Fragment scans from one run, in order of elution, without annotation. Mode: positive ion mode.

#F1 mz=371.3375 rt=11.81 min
# Mass, RelativeIntensity
371.3332, 999
369.3174, 468
107.0848, 62
261.0248, 62

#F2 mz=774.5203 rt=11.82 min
# Mass, RelativeIntensity
774.5114, 999
772.4954, 472
714.4776, 212
295.1212, 207
334.1672, 206
260.1608, 194
357.3178, 180
277.1072, 162
602.3674, 154
351.1832, 126
352.1671, 116
717.4635, 115
712.4766, 107
715.4723, 98
231.1021, 94
216.0980, 93
381.3279, 93
165.0894, 92
249.1120, 92
417.3192, 90
771.4813, 87
316.1521, 85

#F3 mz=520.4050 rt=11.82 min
# Mass, RelativeIntensity
520.3997, 999
250.1430, 446
518.4482, 288
271.1583, 235
517.4462, 134
479.3269, 113
408.2762, 102
296.1477, 99
190.1258, 94
502.4143, 94
251.1470, 88
398.2955, 87
191.1013, 83
149.0947, 81
517.3674, 81
499.4037, 76
503.3988, 76
505.3531, 76
122.0355, 71
290.2795, 71
185.0243, 70
397.2984, 70

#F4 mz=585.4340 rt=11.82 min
# Mass, RelativeIntensity
585.4328, 999
583.4162, 670
159.1141, 571
133.0997, 500
213.0784, 480
315.1778, 480
583.4951, 476
211.0586, 472
325.2097, 416
177.0891, 408
245.1191, 396
504.3567, 392
193.1221, 361
212.1460, 357
151.0389, 353
219.1712, 337
463.3108, 333
541.4388, 329
139.0693, 321
175.1489, 321
121.0631, 313
146.1171, 313

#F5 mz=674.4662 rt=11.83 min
# Mass, RelativeIntensity
672.5424, 999
672.4673, 940
671.4971, 839
294.1332, 785
248.1262, 708
199.0942, 690
149.0947, 553
529.3733, 488
219.0638, 464
237.0773, 452
477.3148, 452
619.3859, 428
391.2755, 422
671.4674, 410
331.0950, 404
421.2510, 399
259.0973, 392
671.3549, 387
478.3462, 380
655.5024, 375
448.3997, 369
301.1995, 363

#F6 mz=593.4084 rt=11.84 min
# Mass, RelativeIntensity
593.4011, 999
590.4479, 423
591.3888, 300
591.4501, 170
213.0765, 116
479.2611, 70
422.2533, 61
589.4370, 60
481.2818, 55
156.0782, 51
215.0825, 48
195.0686, 46
482.2805, 45
167.0712, 43
214.0815, 42
264.1351, 41
533.3827, 41
421.2545, 39
534.3775, 39
591.5414, 35
121.0619, 33
351.1430, 33

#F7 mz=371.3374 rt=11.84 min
# Mass, RelativeIntensity
371.3344, 999
369.3174, 741
368.4253, 102
208.2223, 82
251.0397, 81
206.0988, 70
109.0993, 54

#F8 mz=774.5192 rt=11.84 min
# Mass, RelativeIntensity
774.5104, 999
772.4966, 406
277.1070, 179
295.1174, 166
714.4911, 126
357.3186, 113
334.1685, 109
358.3154, 105
278.1103, 104
288.1598, 104
713.4601, 102
352.1711, 86
306.1714, 85
351.1866, 82
381.3383, 82
249.1185, 81
715.4888, 76
662.3788, 74
602.3636, 73
259.0963, 70
407.3365, 65
260.1674, 62

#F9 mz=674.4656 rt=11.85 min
# Mass, RelativeIntensity
674.4616, 999
335.2209, 320
671.4595, 288
294.1357, 232
672.5605, 215
672.4429, 202
391.2827, 193
163.1178, 174
165.0948, 163
193.1270, 156
417.2970, 154
230.1209, 147
641.4447, 137
477.3145, 130
239.0925, 128
529.3766, 126
415.2574, 121
671.4076, 121
331.0838, 119
639.5340, 117
395.1433, 115
423.2592, 110

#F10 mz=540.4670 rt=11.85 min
# Mass, RelativeIntensity
441.2983, 999
271.1524, 934
397.2931, 901
540.4702, 619
442.2981, 565
538.4224, 507
124.0855, 503
163.1432, 376
537.4101, 355
272.1598, 322
201.1651, 282
442.4116, 275
537.5101, 275
165.0871, 239
146.1165, 232
267.0716, 224
312.3040, 224
398.2964, 221
371.3718, 217
289.2745, 214
524.4329, 214
428.4056, 206

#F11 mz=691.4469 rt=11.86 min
# Mass, RelativeIntensity
691.4380, 999
251.0927, 348
205.0853, 229
688.4733, 105
631.4185, 105
252.0950, 103
520.3012, 92
519.2891, 85
325.1642, 79
233.0799, 75
407.1659, 71
689.4821, 71
326.1659, 49
579.3088, 49
223.0942, 48
206.0880, 43
269.1027, 42
632.4236, 40
234.0832, 39
105.0699, 37
187.0764, 34
459.3329, 34

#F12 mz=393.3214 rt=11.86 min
# Mass, RelativeIntensity
393.3177, 999
391.3031, 437
149.0216, 299
273.2537, 125
377.3761, 118
149.1323, 99
109.1003, 89
163.1468, 86
237.2223, 83
123.1137, 78
95.0883, 76
167.0296, 61
214.2137, 58
116.1093, 56
241.2025, 56
185.1895, 56
377.3319, 55
391.1748, 55
97.0967, 54
380.4405, 54
135.1185, 53
191.1788, 52

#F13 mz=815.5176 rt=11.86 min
# Mass, RelativeIntensity
815.5113, 999
595.3268, 655
797.5022, 650
594.3214, 539
596.3297, 301
441.2902, 234
798.4946, 208
537.2491, 167
791.5785, 154
775.5491, 151
419.3331, 137
799.5127, 131
813.5525, 130
341.1453, 125
813.5048, 114
577.3198, 111
563.4797, 110
396.3533, 108
393.3270, 105
395.3318, 105
427.4097, 99
759.6061, 99

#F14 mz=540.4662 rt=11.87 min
# Mass, RelativeIntensity
397.2939, 999
271.1566, 587
441.2998, 350
419.2744, 318
442.3022, 303
398.3004, 292
538.4263, 284
521.3885, 250
537.4130, 250
121.0644, 240
146.1142, 230
537.4948, 206
538.5192, 177
165.0848, 175
157.0710, 172
369.3507, 167
153.1625, 156
243.1386, 156
439.3901, 141
142.0561, 128
517.4036, 120
520.4490, 117

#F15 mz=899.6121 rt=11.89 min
# Mass, RelativeIntensity
219.1740, 999
899.6008, 625
220.1785, 174
681.4388, 72
625.2694, 69
441.2999, 64
609.2238, 57
624.2453, 49
625.3341, 45
626.2650, 42
203.1468, 40
608.2529, 40
607.2527, 38
442.2973, 38
682.4191, 34
531.4590, 33
897.5499, 33
566.3522, 32
483.3388, 31
484.3544, 31
595.3184, 30

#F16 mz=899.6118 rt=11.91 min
# Mass, RelativeIntensity
219.1744, 999
899.6034, 717
625.2628, 175
220.1799, 133
287.1707, 53
547.2393, 52
896.6251, 52
441.2923, 51
897.5498, 49
682.4338, 43
624.2487, 42
205.1238, 42
895.5823, 42
503.2425, 40
549.2450, 39
203.1394, 37
479.4394, 37
548.2310, 37
595.3231, 35
607.2580, 35
495.3679, 34
565.2519, 34

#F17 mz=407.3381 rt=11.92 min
# Mass, RelativeIntensity
407.3332, 999
405.3180, 875
161.1364, 157
405.3687, 111
177.1662, 102
107.0864, 96
243.2101, 93
389.3393, 93
275.2666, 83
193.1987, 80
404.3075, 80
149.1332, 73
109.1018, 71
391.3893, 68
133.0977, 65
203.1808, 62
245.2309, 61
355.3320, 56
357.3623, 56

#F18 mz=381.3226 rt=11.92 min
# Mass, RelativeIntensity
381.3185, 999
379.3011, 663
95.0823, 191
149.1282, 177
163.1524, 106
353.6890, 101
379.1632, 81
121.1028, 74
109.1019, 71
123.1169, 69
107.0862, 67
135.1146, 66
379.2051, 56

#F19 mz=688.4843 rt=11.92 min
# Mass, RelativeIntensity
251.0919, 999
233.0797, 480
269.1025, 456
686.4602, 285
205.0860, 251
631.4149, 242
223.0941, 185
325.1657, 170
187.0751, 156
519.2953, 141
252.0965, 140
407.1646, 106
270.1079, 105
632.4227, 105
159.0806, 101
628.4526, 97
459.2735, 93
571.3968, 92
347.1404, 87
177.0896, 82
244.1319, 81
579.3221, 65

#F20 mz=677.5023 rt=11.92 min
# Mass, RelativeIntensity
677.4971, 999
674.4597, 191
675.4654, 144
294.1327, 129
657.5513, 87
361.2203, 78
478.3205, 78
601.4254, 75
293.1693, 73
632.3197, 71
265.1475, 69
333.1627, 68
107.8482, 67
149.0457, 67
278.0935, 66
481.0603, 66
567.3064, 59
267.0352, 51
349.2020, 51
264.2651, 50
575.5169, 50
335.2182, 49

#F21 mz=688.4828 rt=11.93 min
# Mass, RelativeIntensity
251.0916, 999
269.1025, 510
233.0814, 317
688.4744, 311
631.4177, 270
205.0860, 219
519.2925, 144
223.0965, 120
187.0754, 117
252.0943, 111
571.3927, 110
520.2950, 103
632.4169, 101
270.1050, 86
686.4625, 86
189.0916, 85
215.0725, 78
579.3158, 77
516.3273, 76
576.3509, 70
308.1505, 65
628.4544, 65

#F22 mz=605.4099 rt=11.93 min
# Mass, RelativeIntensity
605.4028, 999
603.4521, 240
493.2817, 154
585.5092, 109
225.0761, 105
159.1182, 99
269.1002, 99
602.5115, 96
146.1181, 86
393.1716, 79
505.4356, 78
226.0703, 77
325.1664, 74
603.5520, 71
185.1076, 70
381.1550, 67
587.5239, 67
281.0398, 62
505.2868, 60
565.4463, 59
258.1541, 58
589.4174, 57

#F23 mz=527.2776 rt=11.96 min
# Mass, RelativeIntensity
527.2710, 999
525.4097, 164
183.1189, 106
146.1154, 90
525.3715, 89
513.4047, 88
122.0929, 80
507.4793, 77
147.1193, 76
489.4048, 70
271.1573, 69
487.3989, 66
298.2685, 64
510.3839, 63
525.5153, 62
221.1413, 57
509.5037, 57
509.4319, 56
512.3808, 55
525.2819, 55
149.1356, 52
272.1614, 52

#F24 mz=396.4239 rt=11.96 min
# Mass, RelativeIntensity
396.4196, 999
394.3249, 336
393.3163, 154
151.1502, 101
271.1562, 94
116.1024, 93
135.1194, 85
217.1785, 61
94.0738, 60
137.1322, 57
109.1001, 55
394.2882, 53
123.1166, 50
149.1375, 50
157.1088, 45
345.3451, 41

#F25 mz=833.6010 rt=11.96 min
# Mass, RelativeIntensity
833.5917, 999
441.3011, 199
413.2717, 154
419.3387, 117
442.3033, 105
831.5616, 91
417.3146, 85
831.4770, 84
547.4760, 78
414.2690, 75
215.1609, 66
817.5676, 66
477.4205, 65
231.1689, 63
463.2911, 62
369.2198, 60
479.4318, 59
538.4142, 58
830.5787, 58
449.3844, 55
829.5710, 55
449.2318, 53

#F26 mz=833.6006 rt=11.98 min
# Mass, RelativeIntensity
833.5927, 999
441.2964, 239
413.2655, 156
831.5776, 125
481.3559, 113
830.5276, 100
478.4342, 80
442.3049, 79
551.2667, 79
431.3235, 78
832.0931, 75
323.2802, 72
415.2932, 71
417.3136, 71
419.3247, 69
394.2495, 68
253.1081, 64
829.5569, 64
831.5011, 64
521.2744, 63
304.7518, 61
381.3169, 61

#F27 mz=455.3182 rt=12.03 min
# Mass, RelativeIntensity
455.3131, 999
453.4076, 193
415.3023, 127
357.3200, 91
417.3147, 77
175.1428, 76
175.0098, 75
358.3245, 67
435.3658, 66
218.1322, 57
118.1261, 54
436.3632, 54
433.3183, 53
89.9666, 52
452.4026, 52
453.2296, 51
339.3058, 50
435.2307, 45
437.3768, 44
421.4343, 37
437.3360, 36
435.3261, 35

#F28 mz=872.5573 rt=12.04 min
# Mass, RelativeIntensity
872.5500, 999
455.3166, 412
390.1939, 235
441.2951, 219
344.1823, 200
812.5339, 193
456.3207, 180
372.1776, 149
813.5502, 143
814.5538, 120
354.1708, 106
442.3093, 105
869.5753, 105
603.5544, 101
328.1914, 99
594.2791, 99
118.1218, 98
391.2071, 94
870.5180, 94
327.1895, 92
700.3934, 92
507.2971, 91

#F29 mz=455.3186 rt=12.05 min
# Mass, RelativeIntensity
455.3128, 999
453.4115, 225
357.3176, 137
415.2988, 70
453.3192, 58
171.0142, 52
123.1153, 50
121.1017, 45
137.1333, 43
417.3139, 43
171.1182, 40
244.1430, 40
393.3655, 37
99.0788, 35
103.0776, 34
265.9841, 33
329.1738, 33
197.1342, 29
147.1153, 28
452.3929, 27
159.0793, 26
435.3604, 26

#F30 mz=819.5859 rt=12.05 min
# Mass, RelativeIntensity
819.5792, 999
596.3332, 91
817.5654, 87
816.5229, 82
595.3270, 49
597.3121, 38
455.3144, 38
815.5027, 37
792.5896, 34
567.2892, 32
539.3077, 32
801.5898, 32
594.3021, 27
783.4431, 25
215.1115, 24
456.3106, 24
759.5092, 23
193.1354, 23
391.2991, 23
815.9656, 23
395.3373, 22
549.2821, 22

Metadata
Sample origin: Cyanobacteria
Mass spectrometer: maXis
Study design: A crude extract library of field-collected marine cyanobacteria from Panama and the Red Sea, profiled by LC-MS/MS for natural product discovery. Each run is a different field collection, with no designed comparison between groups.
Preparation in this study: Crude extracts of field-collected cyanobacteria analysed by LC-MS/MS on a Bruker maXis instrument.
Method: maXis LC-MS/MS
Material: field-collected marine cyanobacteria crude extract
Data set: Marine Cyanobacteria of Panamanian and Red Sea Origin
